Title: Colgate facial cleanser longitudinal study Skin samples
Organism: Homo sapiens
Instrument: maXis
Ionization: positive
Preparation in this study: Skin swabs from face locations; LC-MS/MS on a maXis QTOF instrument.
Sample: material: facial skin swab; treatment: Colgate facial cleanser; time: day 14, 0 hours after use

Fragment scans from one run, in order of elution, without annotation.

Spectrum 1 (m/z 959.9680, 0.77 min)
strong (>30%): 958.0045 396.9125 166.0375
medium (5-30%): 860.9196 790.0082 677.9407 562.8564

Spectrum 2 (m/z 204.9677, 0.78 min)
strong (>30%): 188.0702
medium (5-30%): 189.0757 159.0970 146.0601
weak (<5%): 181.9554 170.0531 160.0710

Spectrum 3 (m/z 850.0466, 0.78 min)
strong (>30%): 850.0565 808.0052
medium (5-30%): 809.9996 809.0112 728.3227 677.0057 676.0497 675.9821 655.9745 583.9649 543.9716 523.9566 521.9538 517.0163 452.9517 431.9701 419.9775 347.9844 321.9351 244.9206 237.9751 236.9571

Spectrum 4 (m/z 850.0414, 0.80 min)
strong (>30%): 850.0486 808.0102
medium (5-30%): 809.0026 675.9874 655.9824 583.9798 564.9529 563.9709 543.9701 471.9609 359.9710 339.9415 320.9255 299.9319 245.9370 165.9448
weak (<5%): 658.9890 584.0138 559.4162 415.8243 229.9405 175.9775

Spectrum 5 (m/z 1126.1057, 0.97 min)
strong (>30%): 921.9985 205.0958 188.0694
medium (5-30%): 923.0547 923.0029 662.0690 524.4952 363.9376 281.1411 277.1788 206.1012 189.0708 146.0589
weak (<5%): 1100.9098 789.9872 773.7568 606.1119 454.9198 319.9319 207.0630

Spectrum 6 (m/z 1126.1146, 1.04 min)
strong (>30%): 205.0951 188.0716
medium (5-30%): 943.9998 923.0313 922.0128 206.1039 205.0574
weak (<5%): 1123.9675 925.0063 924.0199 895.6271 635.9553 566.9589 321.1057 189.0695

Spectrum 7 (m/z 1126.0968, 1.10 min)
strong (>30%): 205.0968 188.0689
medium (5-30%): 923.0201 922.0005 621.6225 382.9404 207.1070 206.0970 170.0588
weak (<5%): 924.0195 789.9902 714.7134 598.0593 321.9569 305.2011 210.0764 200.8479 189.0700 159.0912

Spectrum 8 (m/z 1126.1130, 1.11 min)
strong (>30%): 922.0040 205.0965 188.0732
medium (5-30%): 922.9908 922.2190 789.9874 565.9696 207.0994 206.1077 189.0761 164.9336
weak (<5%): 1105.9016 998.7212 927.5682 575.7988 515.9570 353.1700 247.9296 204.9955 203.0572

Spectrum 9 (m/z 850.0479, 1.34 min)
strong (>30%): 850.0483 808.0016
medium (5-30%): 809.0092 675.9793 339.9409 299.9247
weak (<5%): 563.9932 563.9660 561.9832 543.9644 518.8635 411.9373 329.9686 317.9408 249.9086 236.9620 228.9043

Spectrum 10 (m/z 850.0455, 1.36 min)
strong (>30%): 850.0334 807.9971
medium (5-30%): 809.0027 693.9866 675.9669 655.9648 563.9443 452.9395 432.9250 369.9574 329.9680 328.9804 297.9300 248.9113 236.9501 227.9225
weak (<5%): 695.9966 543.9376 317.9125 292.9149 221.9419 159.0294

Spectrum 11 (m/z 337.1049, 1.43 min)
strong (>30%): 330.1581 318.2688 315.1782 277.1048 254.0509 237.1467 146.1126

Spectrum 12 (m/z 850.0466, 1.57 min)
strong (>30%): 850.0472 808.0010
medium (5-30%): 808.9965 675.9833 471.9727 451.9567 299.9292 228.9033
weak (<5%): 847.7597 809.9992 695.9789 676.9902 523.9554 503.9738 411.9402 368.9734 319.9305 301.9509 299.1866 248.9128 245.9332 177.0065

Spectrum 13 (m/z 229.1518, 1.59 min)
strong (>30%): 229.1535 89.0637
medium (5-30%): 211.1671 201.1483 183.9577 175.1525 163.0959 159.9606 157.0512 146.9580

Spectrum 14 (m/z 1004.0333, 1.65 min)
strong (>30%): 944.9962 943.9944
medium (5-30%): 946.0037 945.3565 713.9391 619.1953 581.0141 446.2159
weak (<5%): 829.9235 678.2265 626.8105 432.9898

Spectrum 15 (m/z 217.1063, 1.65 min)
strong (>30%): 217.1026 183.0847
medium (5-30%): 160.9906 100.0721 97.9922

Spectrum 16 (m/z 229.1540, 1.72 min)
strong (>30%): 229.1574 116.0709
medium (5-30%): 211.0955 204.9789 177.0888 173.1506 149.0576 117.0748

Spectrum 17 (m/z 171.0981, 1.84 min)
strong (>30%): 171.0988
weak (<5%): 149.9397

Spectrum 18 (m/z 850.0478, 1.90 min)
strong (>30%): 850.0457 808.0043
medium (5-30%): 809.0018 676.9897 675.9820
weak (<5%): 809.9926 635.9678 563.9810 543.9984 523.9746 471.9865 370.9770 320.9239 319.9329 265.0151 258.9605 251.9209 248.9200 227.9292

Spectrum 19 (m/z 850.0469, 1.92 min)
strong (>30%): 808.0006
medium (5-30%): 809.0232 675.9830 583.9646 563.9684 299.9237 297.9421
weak (<5%): 810.0215 808.1224 615.6550 577.1130 551.9344 472.9699 461.0093 431.9517 411.9504 359.9735 319.9431 248.9312 245.9413 241.1417 223.1107

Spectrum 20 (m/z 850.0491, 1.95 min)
strong (>30%): 850.0419 808.0025
medium (5-30%): 809.0128 675.9791 635.9593 359.9444
weak (<5%): 810.0067 698.3065 693.9734 583.9730 563.9761 561.9702 489.1689 451.9513 411.9406 407.1167 387.9975 337.9398 328.9706 276.9718 247.9270 236.9592

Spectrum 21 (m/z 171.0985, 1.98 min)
strong (>30%): 171.1002
medium (5-30%): 125.9842

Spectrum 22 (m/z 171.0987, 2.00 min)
strong (>30%): 171.0969
medium (5-30%): 125.0316

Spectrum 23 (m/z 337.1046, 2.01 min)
strong (>30%): 337.1086
medium (5-30%): 319.2735 319.2072 318.2985 314.2185 311.1973 209.0767

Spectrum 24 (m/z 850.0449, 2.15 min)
strong (>30%): 850.0486 808.0034
medium (5-30%): 809.0089 675.9806 655.9733 563.9874 543.9637 431.9568 339.9384 299.9282 246.9210
weak (<5%): 695.9849 678.9797 677.9623 627.9868 583.9871 444.1830 392.9318 254.9673 245.9405 239.9939 226.9982

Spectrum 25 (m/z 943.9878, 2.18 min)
strong (>30%): 943.9902
medium (5-30%): 315.0991
weak (<5%): 926.0958 908.9561 901.9973 896.8265 800.1381 641.9011 641.1056 625.2958 481.4543 433.4718 367.0564 351.2360 342.9223 315.0147 292.9152 185.1290

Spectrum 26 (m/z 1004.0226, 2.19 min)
strong (>30%): 943.9966
medium (5-30%): 945.9723 944.9894 901.2422 806.7130 789.9966 789.6917 715.9013 647.8807 596.1982 539.9958 502.1727 501.1562 435.4605 390.8453 327.0743 269.0571 261.9017
weak (<5%): 761.1783 371.1117 353.8888

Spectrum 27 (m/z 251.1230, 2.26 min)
strong (>30%): 233.2241 193.0876 165.1241 105.0721
medium (5-30%): 217.1123 187.0119

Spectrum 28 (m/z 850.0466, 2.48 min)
strong (>30%): 808.0019
medium (5-30%): 850.0499 809.0001 675.9745 543.9579 248.9124
weak (<5%): 810.0210 583.9805 348.9710 317.9392 229.9209

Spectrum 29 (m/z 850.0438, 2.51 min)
strong (>30%): 850.0448 809.0107 808.0009
medium (5-30%): 675.9734 655.9622 546.1707 543.9646 523.9517 410.9800 373.9775 357.9479 204.0821 175.9854
weak (<5%): 810.0063 677.0188 605.1985 411.0541 391.9413 380.0242 312.1955 243.9408 162.9597

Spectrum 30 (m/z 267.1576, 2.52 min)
strong (>30%): 267.1556 249.1180 226.0225
medium (5-30%): 231.1353 231.0972 221.1961 199.1686 112.9094 99.1133

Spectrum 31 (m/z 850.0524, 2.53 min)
strong (>30%): 850.0442 807.9996
medium (5-30%): 809.0069 675.9850 655.9665 543.9491 431.9488 339.9380 337.9557 319.9370 173.9932
weak (<5%): 809.9941 695.9721 584.9626 583.9945 451.9555 328.9619 320.9188 304.9232 248.9262 233.0738 226.9266

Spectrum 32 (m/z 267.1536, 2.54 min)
strong (>30%): 265.1450 249.1455 249.1140 217.0895 213.1252 191.0743 115.0749 85.0988
medium (5-30%): 265.0362 247.2377 237.1078 231.0917

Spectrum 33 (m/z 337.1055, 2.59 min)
strong (>30%): 337.1038
medium (5-30%): 335.2286 331.2124 327.1703 295.0051 293.1842 277.2158 224.0870 217.0343 216.1285 194.1157 82.0252

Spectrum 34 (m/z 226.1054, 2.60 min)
strong (>30%): 226.1037
medium (5-30%): 215.0531 209.1534 191.1748 179.1001 167.1841 143.9312 137.0597 95.0534

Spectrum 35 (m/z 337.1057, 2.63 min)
strong (>30%): 337.1035
medium (5-30%): 335.2238 331.2143 321.1502 319.2836 312.1884 302.1709 273.1478 249.0585 226.1071 215.1296 207.0039 197.1313 190.1194 171.0996 156.0765 99.0506
weak (<5%): 264.0331

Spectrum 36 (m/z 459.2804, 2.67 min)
strong (>30%): 459.2845 221.1425 177.1131 133.0857
medium (5-30%): 457.2065 423.0673 422.9603 419.1619 415.2510 399.1373 369.1173 327.1952 309.2045 288.1765 266.1721 265.1594 239.1502 195.1216 178.1049 175.1051 101.0683 89.0562

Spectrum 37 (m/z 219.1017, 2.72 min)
strong (>30%): 219.0978 187.0751
medium (5-30%): 217.0990 195.0130 190.0898 186.0646 158.0845 157.0603

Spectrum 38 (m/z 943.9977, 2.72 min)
strong (>30%): 943.9926
medium (5-30%): 908.0979 887.1860 846.3795 845.1417 826.8642 747.5930 681.6755 665.7746 657.9845 654.1229 623.2109 565.9615 409.2077 344.1264 295.1211 291.0847 252.1294 250.1257 117.0809
weak (<5%): 686.3478 585.2081

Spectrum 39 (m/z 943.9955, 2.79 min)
strong (>30%): 943.9863
medium (5-30%): 545.2037 289.1068 249.1106
weak (<5%): 942.4757 867.4075 847.3656 819.2445 802.2786 797.4242 652.0942 617.1328 565.9476 524.8366 510.1105 475.1550 467.0327 391.1808 370.8768 195.1000

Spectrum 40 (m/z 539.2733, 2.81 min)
strong (>30%): 539.2662 481.2719 261.1100 181.0470
medium (5-30%): 537.2885 537.2589 484.2117 480.4824 465.1097 457.5288 456.1854 421.0859 336.0915 331.1533 323.1745 297.9305 297.1658 283.1601 283.1157 240.1013 189.0553 97.0669

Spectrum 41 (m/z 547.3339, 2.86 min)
strong (>30%): 547.3369 545.1933 221.1429 177.1118 133.0851
medium (5-30%): 541.8623 433.9371 354.2323 335.0797 329.1903 327.2015 312.1931 271.0500 267.1610 265.1732 245.9340 239.1535 181.0540 175.1006 138.0328 134.0879 89.0558

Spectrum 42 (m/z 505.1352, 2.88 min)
strong (>30%): 505.1318
medium (5-30%): 503.2663 489.2225 474.2145 453.2326 444.1711 443.1584 369.2136 363.1017 305.1018 299.0617 297.2550 221.0393 173.1345 163.0414
weak (<5%): 129.1039

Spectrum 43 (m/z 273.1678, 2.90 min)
strong (>30%): 273.1670
medium (5-30%): 248.9652 233.9778 231.9996 231.0175 229.1284 211.0219 102.0653 95.0469

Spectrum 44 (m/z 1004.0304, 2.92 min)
strong (>30%): 945.0012 944.0089
medium (5-30%): 969.4302 922.0150 854.0534 803.1153 755.9848 685.2116 670.2464 638.3544 579.2261 577.2290 577.1257 577.0778 554.0502 533.1644 511.1346 499.1880 453.2905 334.9257 312.1450 276.9997

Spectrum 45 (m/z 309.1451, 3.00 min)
strong (>30%): 309.1472
medium (5-30%): 307.2257 307.1518 291.1421 99.0802
weak (<5%): 307.1179 302.8669 293.1135 292.0415 285.0753 284.1663 279.2025 273.1294 263.1053 251.1619 244.2113 233.0446 227.1455 205.0901 189.1215 127.1117 91.0578

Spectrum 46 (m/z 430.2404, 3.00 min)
strong (>30%): 430.2396
medium (5-30%): 341.2218 341.1347 315.2191 273.0651 216.2409 216.1169 173.0968 159.0647 107.0441
weak (<5%): 407.1960 347.2566 136.0384 124.1154

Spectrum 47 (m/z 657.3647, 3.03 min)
strong (>30%): 657.3582 167.0745
medium (5-30%): 585.2953 570.0659 497.0414 466.2297 408.1931 384.1335 353.0795 321.1592 311.2024 308.1562 307.2047 299.0943 290.1712 284.1147 278.1002 277.1037 269.2084 265.0984 209.0290 195.0754

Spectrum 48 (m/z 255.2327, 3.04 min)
strong (>30%): 238.2229 237.2193 220.2134 219.2137 215.2055 181.1549 151.1547 139.1138 129.0898 121.1033 97.0658
medium (5-30%): 219.1289 218.1227 216.7883 209.1511 176.0757 171.1742 149.1317 103.0747

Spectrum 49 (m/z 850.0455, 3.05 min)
strong (>30%): 850.0359 807.9998
medium (5-30%): 809.0060 675.9756 603.2050 417.1230 359.9523 319.9422 246.9156 227.9277 175.9899
weak (<5%): 807.0763 543.9403 523.9567 512.2109 471.9805 452.9894 451.9354 256.9630 254.9751 247.9252 162.9629

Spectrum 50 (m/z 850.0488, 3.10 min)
strong (>30%): 850.0463 807.9998
medium (5-30%): 808.9984 675.9774 563.9598 543.9609 323.0117 227.9223
weak (<5%): 810.0048 695.9863 676.9630 583.9648 525.1470 463.1144 451.9492 360.9476 359.9394 297.9298 289.9951 267.9997 256.9605 245.9376

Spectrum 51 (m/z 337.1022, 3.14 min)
strong (>30%): 337.1005
medium (5-30%): 335.1852 331.2130 320.1623 311.1951 289.0933 279.1312 178.1691 119.0839
weak (<5%): 319.2654 296.1958 295.1741 293.1787 277.2106 257.0909 105.0713

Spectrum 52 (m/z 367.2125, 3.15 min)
strong (>30%): 367.2098 365.1538 365.1265 223.1335 98.0604
medium (5-30%): 357.2326 347.0508 337.1131 309.1386 287.1230 265.1227 261.1506 247.2322 232.9516 214.1704 163.0705 152.0953

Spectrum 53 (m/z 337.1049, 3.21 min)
strong (>30%): 337.1086
medium (5-30%): 335.1841 295.1643 285.1343 277.1314 274.1767 272.8762 249.1477 246.1647 221.0643 195.1197 181.0533 166.0867 123.0433

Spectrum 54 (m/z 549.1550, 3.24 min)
strong (>30%): 549.1559
medium (5-30%): 517.9553 484.0444 436.0297 433.9509 346.1378 315.1819 299.9203 284.1618 238.9584 233.0862 216.0783 189.0841 133.9650
weak (<5%): 547.1741 448.0075 365.0779 340.2144 337.0922 336.9840 250.0835 95.0075

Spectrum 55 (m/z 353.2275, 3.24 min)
strong (>30%): 353.2289 351.1757
medium (5-30%): 351.2138 336.2221 335.2219 335.1446 333.2119 313.1005 303.1865 301.1432 297.1700 295.1246 292.1895 267.1620 259.1264 252.1653 233.0782 228.1405 211.0629 189.0707 155.0377 102.0537

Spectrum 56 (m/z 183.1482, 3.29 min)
strong (>30%): 183.1462
medium (5-30%): 159.9656 156.1381 153.0518 125.0203 122.1048

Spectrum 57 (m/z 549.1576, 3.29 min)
strong (>30%): 549.1499 338.1087 337.1051
medium (5-30%): 547.2721 516.2315 503.2582 359.1303 351.0620 341.1525 339.2073 339.1472 319.1334 290.9613 287.0438 250.9132 233.0758 188.2238 181.0505 151.9840 137.0939 133.9662 88.0434

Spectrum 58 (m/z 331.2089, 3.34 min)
strong (>30%): 331.2074
medium (5-30%): 329.2511 329.1932 297.1975 285.1650 249.0599 243.9772 152.0552 151.0758 149.0596 97.0306 89.0603
weak (<5%): 205.9423

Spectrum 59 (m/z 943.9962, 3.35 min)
strong (>30%): 943.9982
medium (5-30%): 662.2196 428.0479 340.0263 229.0524
weak (<5%): 699.3820 678.9163 566.2034 532.1818 453.0934 418.1084 400.0446 338.7919 332.1465 303.1132 290.9868 262.0785 83.0215

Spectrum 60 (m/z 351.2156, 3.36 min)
strong (>30%): 349.2122 349.1827 293.1396 292.1381 267.1646 250.0988

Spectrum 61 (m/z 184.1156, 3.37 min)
strong (>30%): 184.1184 161.1016
medium (5-30%): 181.0777 179.1137 162.1051 160.9773 159.9686 143.0888 99.0395
weak (<5%): 109.1021

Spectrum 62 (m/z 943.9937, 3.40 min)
strong (>30%): 943.9984
medium (5-30%): 737.0931 498.5895
weak (<5%): 941.2229 930.3796 925.5991 877.3248 851.9328 848.0605 831.4706 782.1254 775.2819 687.1541 658.0919 616.0164 543.1360 526.5984 518.2201 422.9593 407.2455 331.1191 173.0786

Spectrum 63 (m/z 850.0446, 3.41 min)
strong (>30%): 850.0505 808.0007
medium (5-30%): 810.0240 809.0173 675.9958 563.9570 543.9503 339.9369
weak (<5%): 677.0147 523.9421 471.1021 431.9409 410.0620 381.2306 359.9542 353.2291 338.2089 319.9408 304.9396 247.9276 234.9640 227.9227
